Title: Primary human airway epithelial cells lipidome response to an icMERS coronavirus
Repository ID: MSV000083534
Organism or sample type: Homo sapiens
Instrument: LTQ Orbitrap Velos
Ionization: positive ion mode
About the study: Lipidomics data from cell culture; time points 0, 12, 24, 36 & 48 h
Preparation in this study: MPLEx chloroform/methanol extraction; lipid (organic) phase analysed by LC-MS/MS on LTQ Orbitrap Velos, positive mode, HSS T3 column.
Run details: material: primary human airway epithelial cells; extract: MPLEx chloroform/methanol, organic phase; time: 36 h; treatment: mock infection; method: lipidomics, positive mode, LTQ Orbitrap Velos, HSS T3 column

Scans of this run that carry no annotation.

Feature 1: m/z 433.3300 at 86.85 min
419.841; 43 | 392.847; 74 | 320.920; 58 | 298.235; 38 | 277.189; 39 | 241.080; 38 | 238.998; 72 | 225.890; 43 | 210.950; 327 | 208.952; 243 | 154.120; 95 | 149.023; 142 | 115.005; 35 | 100.895; 32 | 98.984; 999

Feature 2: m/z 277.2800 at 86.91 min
260.175; 23 | 259.126; 116 | 249.151; 36 | 231.178; 24 | 221.092; 36 | 220.193; 99 | 219.029; 37 | 217.128; 56 | 203.201; 35 | 180.178; 30 | 146.122; 999 | 132.085; 411

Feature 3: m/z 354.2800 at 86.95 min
337.187; 356 | 336.261; 63 | 294.047; 26 | 175.039; 697 | 118.090; 528 | 103.016; 999

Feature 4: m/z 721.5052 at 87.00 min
705.597; 161 | 704.579; 391 | 703.703; 776 | 702.753; 169 | 679.805; 211 | 678.593; 204 | 677.667; 158 | 664.539; 178 | 663.479; 221 | 662.546; 134 | 661.473; 999 | 660.710; 231 | 653.955; 194 | 649.615; 167 | 639.813; 169 | 637.220; 300 | 636.204; 472 | 623.578; 149 | 597.424; 229 | 596.369; 116 | 595.494; 671 | 594.671; 177 | 589.664; 123 | 537.379; 171 | 533.661; 149 | 479.392; 209 | 469.322; 145 | 184.045; 212

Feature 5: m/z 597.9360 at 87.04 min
581.561; 854 | 580.490; 817 | 579.517; 724 | 567.480; 153 | 560.425; 186 | 541.494; 145 | 540.567; 209 | 539.467; 167 | 538.576; 451 | 537.825; 999 | 536.662; 129 | 535.495; 134 | 515.979; 105 | 513.093; 628 | 499.156; 104 | 482.159; 113 | 479.517; 299 | 477.868; 145 | 467.324; 121 | 449.316; 168 | 435.368; 123 | 428.297; 112 | 411.369; 170 | 396.373; 127 | 390.181; 142 | 379.103; 109 | 370.090; 157 | 157.126; 126

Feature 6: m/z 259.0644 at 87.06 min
242.206; 105 | 241.102; 861 | 231.201; 61 | 229.114; 363 | 224.257; 76 | 217.994; 51 | 217.055; 281 | 216.233; 94 | 213.163; 45 | 203.131; 36 | 202.095; 348 | 201.140; 139 | 200.155; 470 | 199.060; 674 | 198.215; 356 | 197.207; 36 | 189.188; 44 | 186.121; 31 | 185.023; 538 | 176.945; 75 | 172.966; 42 | 162.077; 999 | 158.163; 53 | 156.955; 77 | 151.070; 45 | 147.125; 41 | 128.980; 53 | 120.942; 63

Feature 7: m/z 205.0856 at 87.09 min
188.146; 208 | 187.215; 489 | 177.195; 32 | 163.851; 143 | 163.062; 918 | 162.048; 93 | 157.136; 42 | 149.856; 24 | 149.072; 999 | 148.108; 48 | 147.087; 184 | 121.039; 57 | 120.100; 58 | 117.105; 42 | 107.037; 36 | 105.025; 44 | 104.103; 226

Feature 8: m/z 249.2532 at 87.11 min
192.138; 36 | 132.138; 999 | 118.122; 388

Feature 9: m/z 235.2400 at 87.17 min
218.195; 27 | 217.179; 50 | 192.983; 128 | 178.119; 189 | 175.091; 42 | 153.122; 40 | 138.083; 130 | 136.170; 26 | 132.083; 63 | 118.083; 999

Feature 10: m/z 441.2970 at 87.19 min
432.835; 102 | 431.894; 94 | 424.316; 285 | 423.327; 999 | 409.348; 126 | 397.275; 81 | 385.179; 107 | 383.195; 189 | 382.145; 156 | 381.307; 669 | 367.055; 98 | 357.176; 616 | 356.046; 177 | 353.338; 152 | 348.852; 95 | 342.206; 77 | 341.157; 87 | 315.161; 309 | 311.185; 145 | 301.193; 88 | 283.243; 93 | 269.256; 98 | 247.085; 87 | 239.277; 126 | 193.187; 82 | 185.103; 207 | 156.999; 93 | 123.130; 74

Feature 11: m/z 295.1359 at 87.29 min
278.271; 325 | 277.241; 715 | 267.135; 21 | 253.158; 60 | 252.243; 35 | 239.284; 37 | 238.189; 999 | 237.170; 174 | 236.142; 60 | 235.104; 110 | 221.127; 24 | 220.219; 25 | 198.044; 62 | 197.090; 29 | 196.206; 250 | 195.224; 41 | 185.072; 22 | 183.224; 97 | 182.150; 74 | 180.196; 88 | 178.113; 34 | 168.170; 27 | 156.026; 29 | 141.161; 90 | 140.093; 154 | 139.080; 22 | 138.137; 61 | 111.073; 27

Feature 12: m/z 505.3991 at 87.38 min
496.973; 406 | 488.540; 533 | 487.358; 999 | 475.425; 81 | 469.415; 150 | 464.077; 122 | 463.246; 205 | 461.945; 103 | 461.335; 69 | 460.296; 68 | 459.358; 96 | 448.254; 220 | 447.145; 276 | 446.230; 90 | 445.340; 325 | 443.401; 72 | 431.511; 122 | 421.085; 139 | 420.214; 212 | 417.301; 75 | 401.232; 100 | 392.222; 91 | 387.105; 76 | 384.475; 69 | 361.260; 88 | 283.096; 236 | 281.111; 135 | 221.162; 98

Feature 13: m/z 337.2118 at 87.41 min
320.245; 400 | 319.295; 999 | 309.266; 52 | 295.171; 101 | 293.073; 49 | 280.322; 45 | 279.178; 132 | 278.171; 94 | 277.233; 339 | 265.248; 114 | 264.188; 53 | 263.278; 38 | 255.016; 69 | 252.906; 101 | 252.240; 118 | 249.211; 112 | 245.187; 41 | 243.294; 33 | 237.174; 55 | 223.121; 34 | 181.162; 35 | 179.091; 41 | 177.223; 67 | 173.053; 52 | 167.169; 33 | 151.188; 43 | 139.091; 40 | 105.005; 41

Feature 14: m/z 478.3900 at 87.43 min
437.865; 35 | 419.852; 999 | 418.856; 57 | 394.841; 20 | 378.849; 26 | 360.838; 661 | 359.836; 26 | 322.914; 367 | 304.903; 191 | 281.912; 96 | 263.901; 190 | 167.993; 22

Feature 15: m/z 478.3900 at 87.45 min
469.907; 99 | 462.509; 92 | 461.344; 999 | 460.301; 916 | 443.183; 154 | 437.222; 166 | 436.220; 160 | 435.190; 105 | 433.344; 105 | 421.151; 156 | 420.048; 501 | 419.021; 357 | 418.202; 258 | 405.242; 92 | 394.236; 172 | 393.352; 238 | 391.303; 142 | 379.315; 118 | 377.820; 147 | 371.285; 153 | 362.706; 113 | 360.942; 260 | 348.891; 79 | 347.212; 92 | 337.338; 102 | 315.174; 93 | 309.140; 151 | 168.003; 119

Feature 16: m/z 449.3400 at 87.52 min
433.165; 214 | 432.369; 175 | 431.359; 999 | 422.465; 57 | 408.314; 62 | 405.431; 59 | 403.667; 91 | 391.054; 104 | 390.139; 74 | 389.226; 350 | 377.267; 61 | 375.256; 109 | 373.348; 71 | 365.056; 202 | 364.122; 282 | 349.258; 108 | 346.696; 138 | 335.248; 109 | 329.231; 63 | 325.140; 81 | 309.347; 90 | 308.269; 76 | 291.187; 337 | 290.182; 228 | 289.343; 121 | 142.156; 156 | 141.163; 64 | 85.111; 89

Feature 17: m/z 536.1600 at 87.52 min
503.106; 84 | 494.881; 25 | 476.869; 938 | 476.758; 98 | 451.862; 125 | 434.859; 90 | 433.851; 67 | 417.856; 489 | 415.036; 541 | 392.849; 34 | 359.028; 163 | 358.843; 88 | 355.070; 21 | 344.976; 138 | 341.017; 67 | 322.914; 88 | 320.919; 173 | 304.904; 38 | 302.908; 79 | 299.061; 999 | 297.082; 27 | 281.051; 571 | 239.095; 55 | 225.041; 22 | 223.063; 92 | 221.084; 98 | 167.055; 139 | 149.045; 440

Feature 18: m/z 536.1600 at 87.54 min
519.963; 30 | 519.152; 999 | 517.623; 23 | 503.168; 369 | 476.942; 52 | 475.997; 28 | 417.984; 21 | 281.088; 249

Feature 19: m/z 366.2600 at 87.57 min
366.259; 496 | 357.258; 96 | 349.397; 498 | 348.316; 999 | 324.278; 123 | 323.234; 97 | 322.196; 111 | 320.374; 140 | 309.113; 377 | 308.202; 329 | 307.176; 295 | 306.257; 855 | 304.153; 126 | 296.813; 102 | 295.301; 106 | 294.356; 119 | 290.199; 128 | 281.245; 292 | 279.148; 97 | 268.336; 188 | 266.206; 234 | 265.202; 188 | 249.184; 93 | 235.158; 89 | 226.164; 109 | 224.028; 88 | 130.158; 94 | 125.151; 113

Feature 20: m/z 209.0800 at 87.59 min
192.075; 77 | 191.006; 999 | 168.059; 34 | 167.059; 542 | 165.169; 38 | 152.080; 182 | 151.079; 53 | 149.035; 747 | 124.151; 21 | 111.122; 27 | 110.116; 35

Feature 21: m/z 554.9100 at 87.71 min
545.990; 62 | 538.489; 150 | 537.713; 999 | 536.469; 212 | 523.338; 20 | 519.362; 44 | 511.430; 34 | 510.608; 30 | 497.254; 86 | 496.232; 80 | 495.069; 115 | 470.304; 103 | 469.381; 102 | 460.221; 21 | 441.369; 43 | 439.018; 22 | 425.432; 29 | 393.409; 20 | 367.309; 21 | 363.308; 23 | 361.159; 39 | 315.336; 29 | 314.328; 34 | 313.179; 93 | 283.298; 21 | 256.185; 27

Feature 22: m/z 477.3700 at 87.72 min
456.673; 40 | 453.764; 53 | 452.759; 92 | 419.853; 236 | 418.856; 365 | 417.856; 999 | 410.754; 53 | 408.178; 45 | 371.162; 45 | 360.838; 115 | 359.844; 90 | 358.843; 455 | 322.914; 163 | 320.918; 242 | 304.903; 65 | 302.907; 79 | 261.904; 112 | 260.010; 48 | 109.101; 62 | 99.026; 38

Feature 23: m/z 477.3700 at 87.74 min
468.902; 87 | 468.071; 74 | 461.303; 101 | 460.388; 828 | 459.422; 999 | 458.421; 69 | 436.339; 100 | 433.209; 57 | 431.359; 101 | 421.487; 77 | 420.337; 164 | 419.368; 301 | 418.125; 179 | 417.136; 238 | 406.214; 59 | 403.297; 139 | 402.291; 88 | 393.178; 164 | 392.203; 160 | 389.253; 114 | 371.261; 67 | 367.259; 57 | 350.287; 72 | 329.194; 84 | 319.328; 82 | 271.163; 88 | 269.199; 85 | 217.091; 81

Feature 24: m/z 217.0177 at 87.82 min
200.077; 106 | 199.047; 317 | 198.243; 106 | 189.109; 51 | 182.110; 37 | 176.005; 557 | 175.180; 71 | 173.114; 196 | 158.802; 23 | 158.088; 273 | 157.082; 999 | 156.085; 49 | 155.062; 137 | 147.079; 24 | 145.013; 93 | 143.124; 43 | 141.104; 43 | 135.099; 40 | 132.071; 39 | 128.106; 34 | 111.119; 51 | 59.086; 123

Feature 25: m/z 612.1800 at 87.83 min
420.991; 183 | 417.034; 112 | 402.981; 313 | 357.148; 83 | 357.067; 999 | 356.069; 349 | 355.069; 654 | 346.972; 111 | 344.973; 131 | 301.059; 373 | 300.061; 146 | 299.061; 406 | 287.006; 715 | 286.009; 309 | 285.009; 999 | 283.260; 80 | 283.048; 212 | 282.050; 78 | 281.049; 230 | 241.092; 114 | 240.094; 104 | 239.094; 274 | 223.080; 262 | 222.084; 156 | 221.084; 737 | 167.055; 248 | 151.041; 144 | 149.045; 685

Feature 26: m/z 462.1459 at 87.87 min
453.828; 25 | 445.914; 23 | 445.158; 999 | 444.448; 161 | 443.325; 34 | 419.166; 28 | 417.868; 27 | 404.329; 52 | 403.278; 35 | 402.222; 57 | 377.136; 64 | 304.203; 26 | 290.275; 47 | 289.285; 28

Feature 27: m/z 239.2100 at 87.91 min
222.196; 361 | 221.208; 999 | 197.065; 160 | 196.133; 278 | 195.044; 54 | 182.861; 24 | 182.133; 400 | 181.177; 32 | 180.202; 22 | 179.083; 156 | 178.218; 39 | 167.148; 128 | 166.153; 195 | 164.130; 127 | 141.070; 21 | 140.116; 76 | 139.122; 147 | 138.087; 125 | 127.105; 21 | 125.088; 56 | 124.104; 177

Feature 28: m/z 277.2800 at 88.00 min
260.063; 24 | 259.199; 134 | 249.226; 20 | 235.206; 35 | 220.157; 76 | 219.109; 35 | 217.077; 27 | 203.108; 21 | 192.997; 33 | 180.166; 28 | 146.815; 58 | 146.113; 999 | 132.090; 327

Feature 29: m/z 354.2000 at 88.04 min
337.265; 363 | 296.151; 21 | 294.217; 32 | 175.085; 715 | 118.100; 532 | 103.033; 999

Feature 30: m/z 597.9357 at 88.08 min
589.300; 110 | 581.544; 999 | 580.574; 763 | 579.559; 740 | 566.455; 97 | 561.744; 108 | 555.479; 141 | 553.864; 149 | 540.274; 165 | 539.411; 347 | 538.418; 218 | 537.806; 416 | 536.721; 188 | 535.244; 216 | 513.869; 119 | 513.204; 484 | 512.458; 299 | 509.445; 204 | 499.355; 232 | 481.925; 150 | 480.186; 146 | 479.194; 122 | 425.268; 175 | 403.710; 146 | 350.265; 148 | 323.277; 96 | 280.166; 135 | 145.065; 95
